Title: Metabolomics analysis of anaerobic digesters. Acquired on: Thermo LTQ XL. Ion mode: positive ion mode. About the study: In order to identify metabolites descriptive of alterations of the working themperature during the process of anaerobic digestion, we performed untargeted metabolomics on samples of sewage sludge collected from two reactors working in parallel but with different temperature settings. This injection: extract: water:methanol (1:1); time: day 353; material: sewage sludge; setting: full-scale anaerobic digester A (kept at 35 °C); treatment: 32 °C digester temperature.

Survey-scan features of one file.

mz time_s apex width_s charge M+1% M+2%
448.978 690 6.4e4 44 - - -
308.088 690 3.7e4 35 - - -
74.096 690 3.7e4 9 - - -
530.981 690 2.9e4 59 - - -
138.938 690 2.2e4 4 - - -
539.254 690 2.1e4 10 - - -
524.622 690 1.7e4 11 - - -
64.017 690 1.1e5 5 - - -
186.991 690 7.4e4 7 - - -
366.975 691 1.9e5 38 - - -
123.092 691 2.2e4 6 - - -
330.060 691 2.0e4 31 - - -
203.972 692 2.9e4 34 - - -
464.125 692 2.2e4 4 - - -
364.091 692 1.9e4 14 - - -
435.250 692 1.8e4 24 - - -
606.626 692 1.5e4 7 - - -
98.919 692 1.2e4 8 - - -
326.066 693 5.0e4 27 - - -
260.928 693 4.0e4 34 - - -
443.628 693 2.0e4 29 - - -
242.962 693 1.5e4 7 - - -
386.073 693 1.4e4 9 - - -
81.987 694 4.9e4 16 - - -
368.974 695 1.7e4 16 - - -
164.029 695 1.3e4 4 - - -
332.080 695 1.0e4 3 - - -
106.996 696 2.2e4 6 - - -
268.993 697 2.7e4 10 - - -
96.922 697 2.2e4 5 - - -
122.964 698 8.8e4 38 - - -
187.003 699 1.7e4 13 - - -
204.967 700 4.5e4 38 - - -
268.097 700 4.0e4 10 - - -
285.975 700 4.0e4 26 - - -
463.624 700 3.7e4 18 - - -
148.060 700 3.5e4 13 - - -
495.087 700 2.6e4 31 - - -
471.612 700 2.3e4 17 2 67 -
330.065 700 1.7e4 8 - - -
146.093 700 1.4e4 15 - - -
308.933 700 1.2e4 11 - - -
390.099 701 2.4e5 85 - - -
287.116 701 1.7e5 19 - - -
180.987 701 6.5e4 10 - - -
452.634 701 4.1e4 16 - - -
510.057 701 3.5e4 9 - - -
413.079 701 2.2e4 10 - - -
414.077 701 2.0e4 15 - - -
80.993 701 1.8e4 28 - - -
610.178 701 1.7e4 32 - - -
524.622 701 1.5e4 5 - - -
99.360 701 1.4e4 17 - - -
483.622 702 4.7e4 22 - - -
331.076 702 4.2e4 7 - - -
360.958 702 2.8e4 18 - - -
164.106 702 1.4e4 8 - - -
593.201 703 1.8e5 56 - - -
346.051 703 1.2e5 31 - - -
597.172 703 3.0e4 41 - - -
310.099 703 2.7e4 24 - - -
138.938 703 2.5e4 6 - - -
460.622 703 2.1e4 21 - - -
392.095 703 2.1e4 48 - - -
453.083 703 2.0e4 44 - - -
326.067 704 1.1e5 14 - - -
81.987 704 6.6e4 31 - - -
406.072 704 6.3e4 42 - - -
332.074 704 3.9e4 19 - - -
82.944 704 3.6e4 3 - - -
371.080 704 3.4e4 12 - - -
362.025 704 1.6e4 24 - - -
428.054 704 5.5e4 27 - - -
186.999 704 4.7e4 14 - - -
308.088 704 3.6e4 29 - - -
419.276 704 3.4e4 27 - - -
458.636 704 3.0e4 16 2 53 -
286.107 704 2.7e4 22 - - -
308.078 704 1.6e4 10 - - -
289.112 704 1.1e4 8 - - -
73.707 704 9.1e3 7 - - -
325.073 705 1.2e5 13 - - -
615.183 705 4.3e4 26 - - -
286.970 705 3.2e4 16 - - -
391.102 705 1.9e4 18 - - -
342.930 705 1.6e4 7 - - -
308.111 705 1.3e4 7 - - -
186.977 705 1.1e4 8 - - -
491.609 706 1.8e4 10 - - -
287.116 707 1.6e5 4 - - -
382.949 707 2.9e4 28 - - -
106.971 707 2.4e4 15 - - -
233.035 707 2.2e4 20 - - -
105.001 707 1.4e4 6 - - -
195.079 708 1.8e5 18 1 10 -
217.061 708 1.1e5 12 - - -
212.106 708 3.3e4 11 - - -
311.095 708 2.7e4 9 - - -
220.941 708 2.3e4 22 - - -
347.054 708 1.6e4 7 - - -
